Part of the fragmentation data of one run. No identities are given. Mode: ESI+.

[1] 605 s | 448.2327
strong (>30%): 119.115 135.048 133.026
medium (5-30%): 150.980 149.005 134.013 150.010 120.098 117.113 129.033 69.038 147.011 99.014 110.995 267.059 167.027 251.154
weak (<5%): 279.151 85.055 431.162 107.049 297.096 123.103 361.855 83.022 97.032 413.161 106.057 152.046 57.008 70.984 91.079 81.016 430.243 167.981 362.267

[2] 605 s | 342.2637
strong (>30%): 85.050
medium (5-30%): 86.039 73.034 283.158 178.063 123.088 91.006 59.952 92.030 177.038 57.006 74.089 181.188 97.115 144.091 133.054 163.030 101.996 99.004 210.192 201.982
weak (<5%): 325.962 70.997 121.083 83.068 88.066 282.178 100.028 157.130 323.937 143.079 57.995 145.063 114.939 256.196 133.984

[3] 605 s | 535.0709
strong (>30%): 61.946 517.121 123.077 238.953
medium (5-30%): 101.980 348.961 221.209 517.909 225.056 148.921 188.049 518.218 255.161 403.191 226.990 216.091 167.077 192.913 120.982 329.000 505.144 467.086 241.156 299.231 300.918 231.037 226.032 432.911 202.180 285.106 211.149 223.096 80.969 286.000 302.904 471.377

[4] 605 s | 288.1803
strong (>30%): 73.941 84.980 271.060 123.139
medium (5-30%): 253.049 153.042 156.040 169.079 197.126 56.907 225.134 201.902 147.136 68.990 165.095 230.922 83.036 94.972 270.004 260.140 113.140 111.098 149.069 217.184 71.994 54.895 242.191 125.001 137.158 81.076 179.068 136.142 175.126 195.053 109.020 121.000

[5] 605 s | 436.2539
strong (>30%): 436.250 123.137
medium (5-30%): 113.026 97.012 99.067 201.983 141.100 184.129 81.021 116.908 102.085 209.221 418.306 327.230 336.092 285.059 143.122 153.100 84.022 85.053 401.335 152.065 303.078 384.766 225.237 68.960 56.952 271.149 243.193 389.162 109.007 144.984 125.108 216.057 127.151 101.016

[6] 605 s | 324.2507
strong (>30%): 250.116 81.108
medium (5-30%): 202.106 145.043 123.150 115.136 58.911 57.015 101.004 306.176 86.960 84.023 289.288
weak (<5%): 264.058 133.064 66.965 95.033 113.053 99.022 96.981 58.063 164.066 85.053 268.281 88.010 170.099 68.992 163.076 193.103 143.132 132.134 231.958 171.164 191.783 161.055 229.183

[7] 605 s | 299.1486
strong (>30%): 281.096
medium (5-30%): 165.028 117.068 135.055 163.023
weak (<5%): 164.002 68.978 56.977 195.068 111.025 95.051 123.101 253.186 81.062 145.059 83.021 115.086 84.985 129.025 54.906 255.076 247.136 67.038 159.006 166.981

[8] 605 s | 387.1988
strong (>30%): 387.197 227.036
medium (5-30%): 225.078 241.110 255.007 122.947 239.103 369.155 223.063 167.042 300.953 149.097 226.101 181.152 183.059 195.076 221.096 73.030 298.048 91.071 299.038 297.183 99.116 331.004 237.005 246.017 296.859 121.100 169.030 231.055 327.146 245.110 179.085 355.092 222.111 143.159

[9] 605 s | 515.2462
strong (>30%): 123.041 137.053 309.183 102.078
medium (5-30%): 335.174 255.226 101.072 179.027 237.207 133.043 497.281 197.228 295.058 193.030 254.857 144.134 311.280 180.889 121.106 221.128 135.047 421.122 385.070 88.038 82.941 271.305 315.130 239.023 364.326 285.059 216.120 195.189 252.983 441.165 211.085 336.251

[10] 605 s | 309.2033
strong (>30%): 58.966 123.062
medium (5-30%): 56.922 249.112 291.091 133.106 251.083 117.124 95.116 145.006 235.132 213.065 81.027 137.030 121.005 207.173 179.058 192.958 163.072 273.230 109.075 127.077 83.017 165.021
weak (<5%): 161.034 263.277 107.037 221.086 99.019 191.079 111.042 151.038 97.032 135.091 139.091 177.067

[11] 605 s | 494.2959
strong (>30%): 99.049 97.123 109.109 476.304 113.031 121.059 111.013 285.078 141.121 434.365 102.070 143.054 385.082 137.062 283.976 115.156 134.950 84.091 448.015 203.238 184.018
medium (5-30%): 466.367 120.015 101.072 215.948 459.286 376.214 265.035 399.013 475.856 122.009 225.129 94.966 234.092 325.247 311.830

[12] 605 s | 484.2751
strong (>30%): 342.257 123.155 101.040 98.896 284.832 97.116 201.981 184.104 255.116 113.058 258.235
medium (5-30%): 131.029 111.025 284.295 176.984 86.974 413.208 59.039 215.999 466.151 83.974 334.385 81.054 342.961 144.963 299.193 417.207 69.023 228.080 133.108 411.093 392.236 438.006 100.087 103.108 283.094

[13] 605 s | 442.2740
strong (>30%): 123.163 216.132 102.108 335.276 202.101 184.105 58.941 285.272
medium (5-30%): 99.059 81.049 228.096 84.033 250.197 143.057 392.326 124.108 158.988 117.054 334.668 385.137 324.245 242.227 203.181 260.044 216.960 353.002 407.193 234.152 371.229 368.143 246.141 272.278 119.037 283.964 291.691 367.190

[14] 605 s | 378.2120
strong (>30%): 123.127 202.160 361.175 216.147 319.112 232.117 203.063
medium (5-30%): 121.106 159.051 321.021 277.011 143.035 115.114 260.129 271.980 250.106 95.064 184.067 125.124 205.056 247.066 85.079 84.115 97.019 285.255 56.941 286.050 157.173 337.261 177.187 305.211 108.967 329.068 275.065 54.950 315.260

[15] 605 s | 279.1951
strong (>30%): 149.044
medium (5-30%): 57.050
weak (<5%): 218.902 86.965 58.922 261.095 219.220 133.143 60.954 68.999 80.947 123.106 95.081 135.024 205.094 221.123 83.107 164.989 201.040 107.082 121.032 137.085 163.067 109.105 105.041 243.092 85.116 150.924 173.074 97.025 145.099 159.150

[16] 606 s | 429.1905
strong (>30%): 216.129 133.094 119.141 134.065
medium (5-30%): 120.100 123.122 360.003 159.075 81.066 68.995 99.031 84.096
weak (<5%): 148.999 115.074 110.982 176.128 129.032 91.009 147.020 215.749 73.020 241.996 135.087 298.174 266.146 359.139 83.022 143.095 412.169 74.053 203.115 136.094 167.019 202.110 105.049 285.078

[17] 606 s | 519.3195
strong (>30%): 519.316
medium (5-30%): 102.077 483.289 419.274 298.993 123.020 135.982 456.174
weak (<5%): 184.123 501.123 376.230 167.084 202.096 100.100 221.169 120.994 218.144 149.091 302.209 371.193 281.098 239.169 383.363 313.267 213.155 415.152 344.866 124.102 255.055 211.164 182.125 451.314 119.106 453.522 61.953 450.978

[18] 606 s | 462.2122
strong (>30%): 358.951 429.023
medium (5-30%): 341.082 133.094 73.031 91.046 119.124 148.970 166.974 359.426 146.956 293.108
weak (<5%): 298.249 224.933 343.047 129.089 68.999 311.102 223.105 202.046 135.053 324.876 80.995 445.272 165.035 150.819 302.014 297.177 279.005 134.155 244.980 444.954 85.102 227.034 102.086 83.050

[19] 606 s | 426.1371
strong (>30%): 228.976 202.070 123.131 302.127 84.022 271.116 101.055 285.166 81.041 391.289 184.115 349.101 145.103
medium (5-30%): 408.208 326.031 56.972 270.767 210.110 326.369 252.196 331.737 58.974 324.263 125.126 225.100 87.083 166.206 303.359 202.976 390.207 131.060 100.140 327.320 68.952 345.202 156.035

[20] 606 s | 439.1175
strong (>30%): 121.091 345.094
medium (5-30%): 123.016 421.246 241.111 225.077 251.056 193.095 267.135 148.979 351.215 201.864 197.028 238.056 317.235 185.029 155.179 237.079 365.195 309.144 295.026 95.066 194.977 333.119 341.368 99.060 379.114 319.020 152.011 339.146 109.094
weak (<5%): 124.142 145.073 235.171 112.950 209.018

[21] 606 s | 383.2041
strong (>30%): 123.100 203.032 109.089 365.134 121.080 137.038 84.018 251.087 164.968 295.192 180.931
medium (5-30%): 323.211 197.102 179.089 218.936 327.166 67.037 235.229 195.110 193.180 208.072 135.014 149.038 221.051 267.030 163.978 215.910 95.114 228.282 107.143 139.148 110.987 212.830 153.055 207.001 308.989

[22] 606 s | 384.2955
strong (>30%): 202.155 384.291 253.055 123.128 102.128 284.723
medium (5-30%): 184.113 81.026 58.952 193.089 317.850 143.042 334.810 284.125 145.056 279.126 243.238 84.063 56.995 302.044 285.154 227.120 245.164 117.052 157.981 84.993 324.149 327.185 61.936 234.239 166.083
weak (<5%): 221.140 264.833 367.173 310.148 312.859

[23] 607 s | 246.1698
strong (>30%): 115.079 68.999 101.022 54.944
medium (5-30%): 227.990 82.938 99.011 217.991 84.098 145.003 108.965 73.045 106.047 123.029 88.093 111.082 146.042 97.017 133.985 161.925 56.955 189.953 81.082 164.896 188.939 229.187 84.939 112.103 175.148 95.010 166.117 172.078 141.956 202.083 172.832 187.018

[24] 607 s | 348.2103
strong (>30%): 184.198
medium (5-30%): 113.066 99.085
weak (<5%): 123.094 97.104 84.004 102.128 330.252 95.044 68.959 203.062 121.086 190.945 81.032 287.093 72.914 313.014 100.082 145.014 202.099 184.965 331.143 288.225 164.962 125.119 203.912 295.317 285.322 166.214 117.025 259.113 274.159 109.141 225.192 245.829 149.064

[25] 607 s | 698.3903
strong (>30%): 239.052 221.118 225.084 102.056 295.057 369.122 299.033 149.082 598.372
medium (5-30%): 167.048 498.423 119.143 123.075 313.093 124.083 72.982 558.373 597.965 564.272 227.186 226.858 284.195 280.966 638.036 91.026 281.280 184.230
weak (<5%): 476.401 223.003 283.039 557.992 464.089 354.988 355.431 284.898 165.935

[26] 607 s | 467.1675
strong (>30%): 394.089 393.091
medium (5-30%): 411.072 450.165 337.057 337.892 181.016 407.171 123.077 84.059 449.211 355.001 184.117 83.066 143.026 193.023 385.320
weak (<5%): 101.960 394.694 339.131 369.171 295.121 201.948 338.283 182.069 237.154 223.018 124.049 125.024 331.101 413.303 291.199 245.019 346.035 215.869 313.132

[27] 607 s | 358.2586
strong (>30%): 269.129 225.130 54.963 258.136
medium (5-30%): 102.099 56.972 123.101 81.066 239.041 249.233 221.072 277.168 144.146 267.171 295.148 133.043 137.082 217.992 155.069 202.165 151.040 109.016 84.968 281.047 148.889 287.918 143.063 323.153 100.905 135.086 68.970
weak (<5%): 211.149 216.007 95.107 74.007 158.050

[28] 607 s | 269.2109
strong (>30%): 99.088 54.949
medium (5-30%): 56.958 251.083 69.088 83.065 165.029 81.001 71.029 95.102 123.077 85.098 97.013 121.040 213.065 223.033 109.095 135.166 137.019 124.976 181.119
weak (<5%): 139.070 111.069 208.992 152.992 91.061 195.197 163.005 167.017 149.018 227.026 191.094 179.143 199.058 158.934 133.099

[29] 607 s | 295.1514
strong (>30%): 225.003
medium (5-30%): 57.049 91.017 72.949 227.005 221.142 277.174 85.039 193.204 137.085 95.083
weak (<5%): 133.033 175.072 239.016 81.042 131.070 249.193 202.093 165.013 149.022 83.059 203.056 179.161 101.035 216.009 109.090 143.127 105.083 161.087 151.117 121.115 93.029 69.022 237.159 102.126 139.079

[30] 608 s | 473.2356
strong (>30%): 119.093 123.039 102.041 192.964 209.100 132.915 197.082 385.219
medium (5-30%): 373.178 254.952 413.303 440.281 284.967 137.061 341.196 135.029 446.482 259.007 426.251 195.036 281.284 217.089 211.013 228.038 303.097 446.111 201.998 251.304 343.355 455.467 293.092 99.009 216.187 237.090 267.169 399.442

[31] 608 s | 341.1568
strong (>30%): 99.037 177.040 341.157 91.026 72.967
medium (5-30%): 133.082 54.969 325.035 123.073 323.213 164.986 81.014 269.062 95.053
weak (<5%): 57.969 137.016 281.208 109.087 295.183 193.059 140.173 83.044 196.894 253.033 85.025 183.046 97.059 56.931 285.088 71.064 163.076 78.909 305.086 121.073 225.180 277.111

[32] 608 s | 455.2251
strong (>30%): 123.054 231.140 119.099 102.119 192.945 237.070 355.234 133.002 184.067 148.951
medium (5-30%): 181.112 85.923 137.069 202.118 367.243 200.171 178.941 168.136 335.051 374.846 235.254 97.128 419.286 121.021 423.340 80.976 381.065 167.036 436.924 242.849 409.276 251.168 253.193 69.096 314.784 182.108

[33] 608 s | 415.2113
strong (>30%): 119.080 216.084 120.140 202.058 123.136
medium (5-30%): 284.197 159.107 135.140 99.035 81.071 345.854 142.991 83.992 102.135 129.030 398.342 145.123
weak (<5%): 101.131 255.105 88.099 169.174 111.062 102.994 133.117 74.078 230.066 345.226 363.168 121.079 335.249 84.982 370.163 242.241 176.175 97.021 213.024

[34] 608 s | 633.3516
strong (>30%): 216.161 202.063 526.319 123.161 533.365 432.865 325.778 425.657 426.214
medium (5-30%): 419.238 485.244 284.701 284.171 285.202 84.108 298.213 391.733 165.987 568.427 383.430 136.044 526.901 159.052 539.397 81.021 384.917 567.511 597.511 453.256 567.204 228.132
weak (<5%): 367.166 176.046 102.008 245.130 100.116

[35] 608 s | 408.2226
strong (>30%): 123.067 141.145 84.026 85.115 97.014 115.139 285.117 57.002 184.157 317.997 109.118 201.912 390.421 391.095 66.994 210.207 80.949 68.994 142.957 113.043 165.090 111.087
medium (5-30%): 234.815 203.222 99.954 99.036 234.096 334.224 320.140 73.005 167.102 170.162 376.250 306.124 133.106 229.154

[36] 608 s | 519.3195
strong (>30%): 102.124 184.085 484.238 123.081 420.177 300.112
medium (5-30%): 502.267 133.028 118.963 299.014 103.142 100.077 73.974 97.019 255.070 485.185 136.109 457.323 149.094 99.046 493.676 167.039 325.906 136.871 109.108 416.064 84.073 487.582 424.858 385.191 112.989 219.048 254.044 256.131 181.056 380.066

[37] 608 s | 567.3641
strong (>30%): 567.357 485.346
medium (5-30%): 284.243 202.057 122.970
weak (<5%): 549.226 166.075 84.059 285.184 324.196 184.151 485.843 209.028 454.386 526.301 367.236 449.310 253.249 196.988 311.205 151.932 532.196 81.048 307.251 95.048 511.399 450.812 425.724 262.954 527.567 509.024 244.923 503.998 535.189 132.985 251.128

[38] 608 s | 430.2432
strong (>30%): 119.132 135.108
medium (5-30%): 120.115 136.082 123.112 107.056 117.082 413.916 414.385 102.100 202.119
weak (<5%): 99.040 216.116 228.114 118.003 132.899 83.072 74.064 250.273 346.159 81.100 124.067 129.046 285.186 149.123 151.024 134.133 69.037 335.070 144.832 84.067 147.145 95.083 110.939 88.093 267.914

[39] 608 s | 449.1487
strong (>30%): 394.176 338.109 337.058
medium (5-30%): 393.053 99.012 123.113 119.033 134.943
weak (<5%): 133.104 56.972 82.977 184.128 88.071 202.106 415.075 97.089 245.173 432.476 208.870 121.089 101.086 113.099 169.083 111.105 189.144 149.087 433.110 284.245 212.264 292.934 363.706 58.006 136.025 228.194 210.837 120.155

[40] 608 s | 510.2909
strong (>30%): 123.088 98.965 285.303 97.095 113.062 391.853 143.087 492.151 302.100 439.344
medium (5-30%): 133.138 202.005 311.999 81.018 250.227 216.093 485.330 346.161 412.269 355.790 438.796 293.169 102.112 84.952 483.548 111.103 149.095 142.042 369.256 297.928 115.069 419.191 331.744 95.063 426.276 125.124

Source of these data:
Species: Homo sapiens
Instrument: Orbitrap Eclipse
Method: MS/MS in quadrupole linear ion trap
Material: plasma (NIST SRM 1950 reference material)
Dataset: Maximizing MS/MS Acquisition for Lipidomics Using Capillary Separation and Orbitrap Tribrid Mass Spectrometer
